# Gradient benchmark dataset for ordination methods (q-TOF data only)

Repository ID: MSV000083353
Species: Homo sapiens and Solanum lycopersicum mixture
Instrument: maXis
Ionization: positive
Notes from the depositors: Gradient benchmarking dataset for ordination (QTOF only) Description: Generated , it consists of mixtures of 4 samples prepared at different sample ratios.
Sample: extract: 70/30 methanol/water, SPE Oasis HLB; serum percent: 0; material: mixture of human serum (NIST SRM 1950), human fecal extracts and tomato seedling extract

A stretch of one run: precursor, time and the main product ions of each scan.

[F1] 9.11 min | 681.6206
93.0690 107
95.0848 300
97.0998 74
105.0688 70
107.0850 177
109.1002 318
111.1159 55
119.0849 101
121.1003 473
123.1160 189
133.1006 210
135.1161 446
136.1200 49
137.1317 125
147.1163 205
149.1318 246
151.1477 109
161.1320 225
163.1480 122
165.1634 73
175.1477 224
177.1636 95
189.1642 129
191.1791 190
203.1788 57
205.1952 209
219.2105 83
245.2261 50
247.2417 87
261.2583 52
287.2735 633
288.2774 123
305.2842 402
306.2876 85
323.2946 999
324.2984 216

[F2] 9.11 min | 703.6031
190.1300 26
199.1354 28
360.2798 113
360.7818 67
361.2826 22
363.2877 999
364.2911 222
365.2939 24

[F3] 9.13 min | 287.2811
77.0355 62
79.0538 154
81.0663 67
91.0522 516
92.0577 56
93.0692 658
95.0850 627
105.0699 775
106.0719 61
107.0843 828
108.0884 66
109.0997 367
110.1044 58
119.0837 351
120.0873 124
121.0711 115
121.1005 999
122.1047 132
123.1161 131
131.0877 120
133.1003 619
135.1164 655
136.1200 64
147.1171 404
148.1205 149
149.1322 195
161.1336 630
163.1452 161
175.1491 409
176.1618 60
177.1653 115
189.1665 224
191.1819 152
203.1781 106
205.1921 201
219.2160 103

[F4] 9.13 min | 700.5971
190.1295 41
199.1351 47
359.2562 14
360.2794 160
360.7824 74
361.2820 21
363.2878 999
364.2902 107

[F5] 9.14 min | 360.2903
81.0713 87
95.0829 160
98.9748 590
102.9682 88
105.0687 70
109.1018 116
116.9886 105
121.1007 157
123.0105 128
135.1214 181
151.1148 158
153.0091 75
159.1175 92
160.1192 399
161.1305 69
169.1233 167
175.1232 114
178.1289 458
181.1243 241
187.1243 69
190.1320 530
211.0682 92
225.1100 85
227.0900 68
237.1156 96
241.1183 165
303.1967 125
307.1887 67
319.1945 68
321.2112 999
322.2137 208
323.2192 161
339.2217 180
340.2245 69
357.3256 77
358.3657 354

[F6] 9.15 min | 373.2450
84.9597 139
95.0457 266
109.0985 302
113.0613 999
123.0764 187
125.0188 421
131.0004 137
135.0825 202
139.0765 361
142.9972 161
145.1022 227
159.0970 143
173.0087 172
199.0043 209
214.9927 150
219.0616 148
241.0686 180
271.2070 247
291.2245 524
313.2650 169
354.2430 200

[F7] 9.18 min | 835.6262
125.0204 10
321.2783 23
373.1645 14
373.2357 456
374.2401 83
375.2488 12
483.3477 23
484.3551 287
485.2116 14
485.3609 999
486.3657 286
487.3640 44

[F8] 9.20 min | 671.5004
107.0853 12
125.0197 27
126.0212 11
163.0386 11
165.0536 14
179.0739 22
189.0137 14
271.1989 10
291.2316 11
315.0856 11
321.2410 151
322.2451 16
355.2152 33
372.3051 11
373.1231 10
373.2356 999
374.2369 256
375.2455 44
377.2674 12
463.2802 25
615.3224 21
668.4094 12
669.4700 18

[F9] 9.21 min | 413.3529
84.0425 24
93.0689 32
109.1006 26
121.0640 26
123.0824 29
130.0476 36
143.0833 33
145.0964 25
151.0748 275
159.0787 61
163.1113 25
165.0906 66
173.1023 30
174.9912 25
175.0773 39
176.0826 25
177.0908 999
178.0945 105
188.0863 43
189.0926 109
189.1300 26
191.0678 24
191.1062 318
192.1084 37
193.1177 24
203.1088 240
203.1852 41
217.1225 53
220.1494 24
231.0984 24
245.1532 24
309.0810 33
343.2173 29
355.2213 78
396.2928 36
411.3100 30

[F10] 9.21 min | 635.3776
123.0403 21
124.0490 19
153.0543 26
163.0416 19
213.0818 28
231.0928 52
232.0911 17
247.0882 37
297.0773 39
299.0959 22
303.0872 15
313.0778 15
313.1135 14
321.2404 999
322.2437 290
323.2458 27
325.1848 14
337.2014 92
337.2732 326
338.2085 32
338.2781 68
339.1132 19
339.2746 23
355.2162 391
356.2198 52
357.2208 17
373.2264 139
374.2295 24
396.2447 17
423.2882 88
424.2966 26
483.3085 21
557.3261 30
575.3340 87
576.3437 29
633.4100 15

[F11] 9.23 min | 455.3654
107.0860 476
109.1016 434
119.0849 239
121.0987 448
135.1161 618
145.0990 415
149.0925 432
149.1302 489
159.1126 316
161.1356 277
163.1120 299
173.1329 476
175.1482 839
177.1249 277
177.1647 885
185.1339 543
187.1507 471
189.1270 254
189.1645 999
191.1778 727
199.1496 247
200.9866 315
201.1649 811
204.9787 382
217.1561 326
218.1648 252
219.1746 382
221.1550 436
229.1644 367
235.1617 269
247.1724 506
283.2096 286
301.2174 409
355.2187 254
427.3606 481
437.3370 444

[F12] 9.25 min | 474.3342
132.0443 43
134.0596 72
153.0423 38
160.0384 128
161.0402 17
178.0497 577
179.0534 62
180.0632 10
196.0607 999
197.0641 103
198.0652 11

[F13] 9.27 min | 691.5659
119.0851 18
121.1006 15
135.1164 11
177.1635 11
180.1449 11
213.0433 10
261.2485 11
297.2794 15
317.2463 20
336.2621 13
337.1008 23
337.2331 12
337.2742 154
338.2782 17
339.2837 14
340.1906 13
349.1800 11
351.1731 15
357.2855 12
367.2856 12
373.2366 11
377.1895 15
377.2664 999
378.2694 210
379.2709 28
388.2213 11
413.2541 10
414.2567 13
421.1927 13
622.0323 66
623.0325 11
689.3844 17

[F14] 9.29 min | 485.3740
105.0722 25
165.0914 25
166.0933 23
186.0659 38
187.0754 50
203.1417 31
214.0500 41
260.0611 35
316.3027 111
317.2439 25
317.3025 29
321.2784 999
322.2774 246
323.2815 72
333.2168 34
342.3117 25
483.3425 42
483.3842 24

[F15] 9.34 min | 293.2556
79.0362 42
79.0518 65
81.0686 151
91.0526 151
93.0688 224
94.0733 60
95.0851 999
96.0903 71
105.0692 104
107.0849 179
108.0882 48
109.0652 44
109.1006 525
117.0688 42
119.0861 76
121.1024 181
123.1146 67
127.0389 46
131.0849 255
132.0885 47
133.1014 157
135.0898 62
135.1190 338
145.1015 216
147.1179 76
149.1326 112
152.1513 47
159.1184 137
163.1092 65
163.1509 65
173.1147 59
173.1347 193
177.1282 43
187.1479 72
191.1428 50
191.1781 57

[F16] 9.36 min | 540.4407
81.0685 22
102.0898 121
103.0884 18
104.1086 20
119.0053 13
119.0870 24
121.1038 14
123.0931 18
123.1168 146
124.1206 41
184.0740 73
185.0797 23
215.0441 13
238.2202 14
283.2642 402
284.2664 107
285.2706 17
297.1467 16
300.2858 24
311.2980 18
313.1684 23
340.3216 999
341.3244 236
342.3217 21
355.3246 17
366.3394 64
367.3303 31
423.2387 16

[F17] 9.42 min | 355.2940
79.0513 96
81.0682 199
91.0536 694
92.0567 55
93.0692 594
95.0846 999
96.0876 88
97.0646 77
105.0688 596
107.0841 688
108.0868 78
109.1005 703
119.0847 448
120.0852 53
121.1000 939
123.0808 52
123.1171 166
133.0997 459
135.1165 543
136.1205 99
137.1309 55
147.1171 467
148.1236 99
149.1336 204
151.1464 52
161.1338 192
163.1505 155
175.1477 246
177.1662 81
189.1641 145
203.1834 63
217.1963 61
259.2419 233
260.2448 64
277.2527 89
295.2673 60

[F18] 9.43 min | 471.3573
81.0709 45
101.0823 43
107.0498 44
134.0610 54
151.0762 74
152.0824 50
160.0449 48
165.0830 46
173.0565 88
174.0571 43
178.0504 97
181.0815 67
185.1123 54
196.0603 300
213.0839 73
218.0393 42
243.0502 52
266.1256 41
296.1879 41
310.1916 57
311.2122 40
321.2777 999
322.2708 88
323.2775 52
335.2202 42
452.3437 58
469.3267 64

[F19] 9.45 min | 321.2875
77.0346 41
79.0524 140
81.0321 70
81.0693 270
91.0534 587
92.0559 42
93.0686 449
95.0480 134
95.0845 999
96.0882 75
97.0642 84
105.0690 383
106.0721 82
107.0843 402
108.0868 42
109.1006 518
110.1042 45
113.0587 214
117.0689 97
119.0850 311
121.1006 260
123.0801 53
123.1171 82
131.0848 253
133.1002 269
135.1162 148
137.0960 45
137.1328 55
145.1015 192
146.1070 54
147.1161 117
149.1307 60
159.1176 76
161.1315 45
175.1481 59
187.1478 60

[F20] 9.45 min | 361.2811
95.0867 290
97.0274 136
98.9749 999
102.9677 203
107.0858 149
109.1015 257
116.9847 424
119.0846 138
134.9516 149
134.9951 484
154.0184 145
159.1114 199
161.1256 147
170.1105 281
177.1262 457
189.1265 399
198.1288 227
199.1306 212
219.0710 138
234.0836 165
321.2733 248
337.2005 145

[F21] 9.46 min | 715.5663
198.1249 14
321.2773 18
361.2006 12
361.2721 672
362.2760 143
363.2785 18
375.2519 74
376.2561 16
376.3180 18
377.2674 999
378.2715 200
379.2711 17
393.2038 18
394.2135 10
395.2099 28
397.2132 13

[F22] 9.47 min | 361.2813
95.0857 129
98.9743 999
99.9798 80
100.9722 159
102.9661 106
106.0387 72
107.0864 182
109.0973 107
115.0081 81
116.9827 269
120.9783 130
121.0995 130
123.1149 124
128.0621 74
133.0167 77
134.9940 199
135.1153 151
136.0392 92
148.1263 78
149.1328 75
150.1326 145
157.0161 77
159.1112 75
168.1053 81
170.1054 77
189.1179 99
190.1244 96
198.1321 136
200.1233 162
202.1227 75
205.0369 83
208.0696 79
241.1099 112
280.1638 74
321.2789 96
336.2239 149

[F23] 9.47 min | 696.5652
189.1219 141
198.1275 305
199.1296 11
207.1337 23
358.2640 999
358.7659 441
359.2671 127
359.7684 28
360.2613 19
361.2718 886
362.2753 76
377.2375 73
378.2416 16

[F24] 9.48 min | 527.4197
95.0857 22
98.9741 162
109.1010 44
116.9854 69
121.0999 19
134.9959 66
135.1154 38
149.1307 26
153.0088 12
163.1470 11
165.1661 13
168.1161 23
177.0095 13
177.1225 25
180.1185 12
189.1222 932
190.1241 23
198.1276 999
199.1300 40
200.1260 30
207.1328 51
210.1369 37
232.0626 22
261.2615 13
321.2816 74
335.2245 71
336.2274 15
358.2131 13
358.2645 597
358.7668 278
359.2333 18
359.2686 85
359.7677 17
377.2368 341
378.2400 72
379.2376 13

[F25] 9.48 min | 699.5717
189.1219 59
198.1273 119
358.2639 328
358.7655 181
359.2674 60
359.7686 13
360.2608 14
361.2719 999
362.2752 215
363.2788 27
377.2368 28

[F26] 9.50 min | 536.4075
95.0831 237
98.9742 253
109.0990 243
116.9842 125
121.0995 141
145.0881 119
147.1173 126
149.1347 133
167.0250 167
187.0247 215
189.1207 999
191.0216 146
195.0708 118
198.1290 909
203.0209 152
209.0427 127
227.0225 117
241.0356 149
245.0344 165
255.0549 129
263.2371 140
283.0830 132
297.0987 150
321.2790 387
322.2820 119
335.2272 143
336.1987 126
337.2007 122
358.2638 327
358.7684 148
366.7629 122
377.2359 539
393.2071 508
395.2111 213
396.2091 114
397.2194 171

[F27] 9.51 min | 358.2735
81.0694 66
83.0850 85
93.0660 63
95.0847 333
96.0891 53
98.9748 999
105.0691 104
107.0842 84
108.0865 70
109.1013 212
110.1047 123
116.9858 421
119.0850 111
120.0892 75
121.1008 178
133.0160 79
133.0977 67
134.9962 258
135.1175 132
147.1169 144
148.1223 59
149.1323 151
151.0299 57
153.0065 90
159.1170 89
161.1317 62
162.1371 69
163.1458 152
168.1142 119
189.1225 230
198.1270 184
264.2390 86
321.2818 62
322.2813 85
333.2117 70
335.2300 185

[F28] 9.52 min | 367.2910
81.0720 196
91.0542 200
95.0847 518
98.9747 659
107.0830 184
109.0986 298
113.0573 160
116.9846 316
121.0994 175
125.9933 175
131.0007 713
134.9947 420
135.1163 262
145.0156 275
147.1180 217
149.0104 876
155.0023 181
158.9997 266
161.0173 215
162.9552 174
167.0223 999
168.1143 185
169.0157 182
173.9868 242
185.0146 344
187.0282 254
189.1232 364
191.0205 368
198.1358 251
203.0287 185
213.0094 185
241.0342 170
243.0379 169
263.2369 181
337.2053 874
338.2115 297

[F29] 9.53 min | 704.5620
121.0968 25
123.1166 30
151.1479 35
189.1216 145
190.1647 20
196.0688 21
198.1275 159
199.0291 36
201.0390 20
255.0392 20
261.2617 21
263.2359 25
321.2769 32
358.2642 221
358.7639 117
359.2702 47
361.2726 797
362.2751 395
363.2844 422
364.2914 122
364.7548 21
365.1126 22
365.1448 26
365.2530 37
366.2643 23
367.1664 22
367.2822 999
368.2467 42
368.2855 158
377.2340 199
378.2381 76
393.2032 57
394.2203 29
395.2060 52
396.2178 23
398.2121 24

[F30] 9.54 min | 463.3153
95.0840 36
97.0999 63
121.0983 40
122.0282 37
137.0945 110
163.1093 42
164.0797 40
165.0912 999
166.0948 64
177.0503 49
179.0697 339
180.0734 69
183.0348 49
198.9900 37
203.1159 63
205.1192 213
223.1221 43
231.1332 39
276.1346 36
403.2787 223
404.2822 92
405.3073 51
442.3398 41
443.3546 55
444.3498 41

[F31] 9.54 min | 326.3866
116.9886 42
121.0604 60
163.1483 43
184.2068 170
186.2206 999
187.2249 207

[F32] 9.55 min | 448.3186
107.0884 40
134.0587 121
137.0614 38
149.0967 129
151.0745 146
160.0363 170
165.0886 88
177.0908 92
177.1246 51
178.0485 632
186.9501 49
189.0897 41
190.0966 42
191.0732 37
196.0605 999
197.0614 74
208.0440 41
215.0629 39
220.0642 38
238.0683 67
263.1969 48
289.2085 37
330.2575 67
348.2548 225
349.2581 41
430.2862 65
433.3306 40
445.3197 40

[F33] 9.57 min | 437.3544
95.0860 300
105.0697 175
107.0848 252
109.1004 280
119.0852 509
121.1020 222
133.0994 273
135.1178 302
137.1338 415
145.1012 383
147.1190 327
149.1316 624
159.1137 159
161.1311 302
165.0921 165
171.1160 254
173.1303 264
175.1483 194
185.1310 485
187.1468 391
189.1634 343
191.1817 400
197.1309 147
199.1476 533
201.1649 999
203.1767 348
205.1956 348
213.1622 619
214.1625 143
231.1426 162
241.1957 375
245.1537 393
247.1664 180
259.1698 161
285.1836 171
391.3382 358

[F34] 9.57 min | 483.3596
116.9799 151
175.1465 179
187.0725 218
203.9844 194
209.0801 170
255.2317 187
319.2588 999
320.2325 159
320.2691 187
321.2802 560
397.2708 233
398.3108 164
411.9035 153
481.3224 353
481.3698 359

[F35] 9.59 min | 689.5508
105.0719 19
137.0923 20
184.9485 23
231.0571 21
282.2835 53
317.2507 24
333.2386 40
335.1448 31
335.1954 44
335.2560 574
336.2551 87
337.1113 24
337.2642 21
353.2642 24
376.2491 32
377.2656 999
378.2683 228
379.2695 54
436.1738 18
687.3954 23
687.4586 21
687.5073 22

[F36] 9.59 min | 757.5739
165.0860 42
175.1474 31
184.0722 58
189.1582 17
201.1645 61
215.1861 36
217.1850 24
221.1495 20
223.1102 16
229.2001 17
243.2153 26
245.0524 61
247.0484 18
257.1923 17
276.2130 18
295.2675 25
317.2495 17
339.2718 20
357.2794 199
358.2788 33
365.1501 18
375.2485 33
377.1901 19
377.2665 999
378.2712 220
379.2735 29
397.2366 16
399.2463 20
400.2549 51
403.2818 839
404.2859 324
405.2876 20
417.2662 19
592.4275 17
593.4521 36
594.4539 20

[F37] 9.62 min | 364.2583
93.0691 74
95.0820 55
105.0695 63
107.0817 33
108.0434 99
109.1003 38
110.0586 60
131.0829 33
133.1010 76
135.1144 52
136.0388 999
137.0441 72
138.0524 46
143.0847 30
145.1019 52
148.1196 27
149.1300 41
154.0506 85
159.1117 64
163.1487 32
164.0368 32
173.1314 52
187.1541 42
189.1624 40
191.1812 30
203.1810 46
211.2076 64
219.2171 29
234.1105 37
245.2278 41
248.1221 31
285.2555 36
320.2556 35
339.2223 29
346.2365 164
347.2413 39

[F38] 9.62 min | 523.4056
95.0830 57
114.0536 50
118.0732 53
144.0802 999
145.0837 147
149.0984 61
151.0732 60
155.0084 144
156.0829 219
165.0924 154
174.0911 51
179.0714 50
184.0754 455
185.1006 51
203.1122 57
245.1297 180
330.1954 63
428.3730 70
462.2643 57
507.3641 50

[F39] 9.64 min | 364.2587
92.0522 19
93.0678 15
95.0846 21
105.0702 14
108.0436 193
109.1004 39
110.0599 95
111.0591 15
123.1161 32
125.0931 20
131.0807 19
133.1004 34
135.0274 12
136.0390 999
137.0415 64
137.1343 20
138.0554 29
139.0691 12
147.1150 30
154.0498 98
164.0320 62
187.0163 20
191.1795 14
197.1135 12
201.1634 30
203.0406 16
206.0855 25
211.2008 46
220.0966 21
234.1122 25
245.2247 12
248.1234 14
320.2532 20
321.2609 12
346.2348 132
347.2440 25

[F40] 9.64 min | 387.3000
95.0845 38
109.0986 19
111.0447 24
123.0858 29
131.0843 24
135.0805 56
139.0782 20
145.0600 18
149.0972 21
151.0759 422
158.0737 24
161.0600 27
161.0953 34
161.1307 26
163.1091 49
173.0980 60
175.0799 19
175.1127 122
176.0816 64
176.1238 23
177.0910 252
178.0894 26
187.1099 26
189.1268 56
190.0991 39
190.1301 46
191.1064 999
192.0767 22
192.1103 173
201.1285 26
205.1232 240
206.1252 46
295.2711 21
311.1864 38
327.1493 19
369.2754 22
